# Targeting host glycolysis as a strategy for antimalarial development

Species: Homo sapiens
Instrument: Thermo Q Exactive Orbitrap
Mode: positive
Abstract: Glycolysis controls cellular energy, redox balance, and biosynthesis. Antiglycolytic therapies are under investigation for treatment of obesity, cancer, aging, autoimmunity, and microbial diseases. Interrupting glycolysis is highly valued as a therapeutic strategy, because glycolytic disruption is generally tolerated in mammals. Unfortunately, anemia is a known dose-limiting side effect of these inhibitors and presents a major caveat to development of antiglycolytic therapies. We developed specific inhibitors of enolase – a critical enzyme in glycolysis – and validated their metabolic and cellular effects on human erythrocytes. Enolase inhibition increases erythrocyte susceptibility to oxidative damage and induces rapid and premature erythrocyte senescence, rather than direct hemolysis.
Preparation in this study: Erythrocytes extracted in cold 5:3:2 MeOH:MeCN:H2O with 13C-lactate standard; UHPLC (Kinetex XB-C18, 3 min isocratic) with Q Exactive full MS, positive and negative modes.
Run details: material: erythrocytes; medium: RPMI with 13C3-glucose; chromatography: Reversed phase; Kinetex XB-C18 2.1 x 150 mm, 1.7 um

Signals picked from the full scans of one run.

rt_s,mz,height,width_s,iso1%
144,243.027,5.9e4,5,-
147,213.941,1.0e5,29,-
147,373.098,7.0e4,24,-
147,147.076,8.1e4,27,-
147,142.098,6.2e4,10,-
148,211.941,1.1e5,20,-
148,228.899,5.9e4,10,-
149,193.930,1.6e5,27,-
149,136.931,9.3e4,27,-
149,223.963,8.3e4,26,-
149,615.156,8.2e4,14,-
149,131.123,7.4e4,5,-
149,173.117,6.0e4,11,-
149,110.105,5.1e4,6,-
149,159.102,5.1e4,7,-
149,218.984,1.7e5,23,-
149,275.935,1.3e5,20,-
149,234.957,7.3e4,23,-
149,156.077,7.0e4,9,-
149,204.087,6.7e4,7,-
149,377.263,6.7e4,7,-
149,73.048,5.4e4,9,-
150,261.037,9.7e4,23,-
150,158.039,8.2e4,14,-
151,165.128,5.6e4,10,-
151,635.141,8.8e4,13,-
152,100.080,6.9e4,11,-
152,189.959,6.1e4,13,-
152,219.196,5.0e4,5,-
153,178.058,6.3e4,7,-
153,133.927,5.4e4,7,-
153,211.206,5.9e4,8,-
153,154.050,5.8e4,14,-
153,286.958,5.4e4,4,-
153,71.086,5.2e4,6,-
154,120.967,1.5e5,23,-
156,182.081,5.4e4,7,-
156,83.017,5.2e4,3,-
156,133.086,5.1e4,9,-
157,317.115,7.7e4,8,-
157,126.078,5.2e4,5,-
157,79.041,6.8e4,6,-
158,252.919,9.0e4,20,-
159,69.035,6.9e4,22,-
159,183.077,6.0e4,5,-
159,186.112,4.9e4,7,-
159,131.123,8.7e4,9,-
159,225.132,6.6e4,6,-
159,243.026,5.6e4,16,-
159,283.019,5.5e4,10,-
159,156.138,5.2e4,15,-
159,197.092,4.9e4,5,-
160,112.087,5.5e4,5,-
160,130.131,5.5e4,9,-
160,102.064,4.9e4,19,-
161,173.021,7.2e4,29,-
161,103.076,5.1e4,7,-
161,191.107,4.7e4,7,-
161,219.196,4.7e4,5,-
162,100.080,7.5e4,4,-
162,197.190,6.2e4,15,-
162,150.091,6.1e4,8,-
162,76.065,5.9e4,12,-
162,156.077,5.8e4,6,-
162,116.011,5.4e4,5,-
162,147.055,5.1e4,6,-
162,110.105,5.1e4,12,-
162,257.248,5.0e4,5,-
162,97.077,4.6e4,5,-
162,153.102,4.5e4,5,-
162,79.007,5.9e4,6,-
162,79.036,5.2e4,5,-
163,263.053,5.5e4,14,-
164,204.087,5.6e4,15,-
164,133.050,5.1e4,3,-
164,174.132,5.1e4,7,-
164,128.115,5.0e4,7,-
164,85.102,4.9e4,5,-
165,159.102,5.3e4,7,-
166,117.074,6.0e4,22,-
166,186.112,5.1e4,10,-
168,169.977,7.0e4,5,-
168,180.066,5.1e4,5,-
168,138.091,4.3e4,9,-
169,100.080,6.5e4,9,-
169,104.108,5.3e4,4,-
170,105.037,1.1e5,27,-
170,184.986,5.3e4,6,-
170,118.065,4.9e4,3,-
171,126.078,5.3e4,13,-
171,191.107,4.7e4,11,-
171,111.021,4.6e4,5,-
172,131.123,7.1e4,11,-
172,140.115,4.7e4,4,-
172,144.085,4.2e4,5,-
172,245.078,4.1e4,4,-
172,199.988,5.2e4,11,-
173,205.195,5.1e4,8,-
173,197.092,4.8e4,9,-
174,153.102,4.6e4,4,-
176,179.143,4.0e4,5,-
178,225.221,5.4e4,7,-
178,133.086,5.1e4,4,-
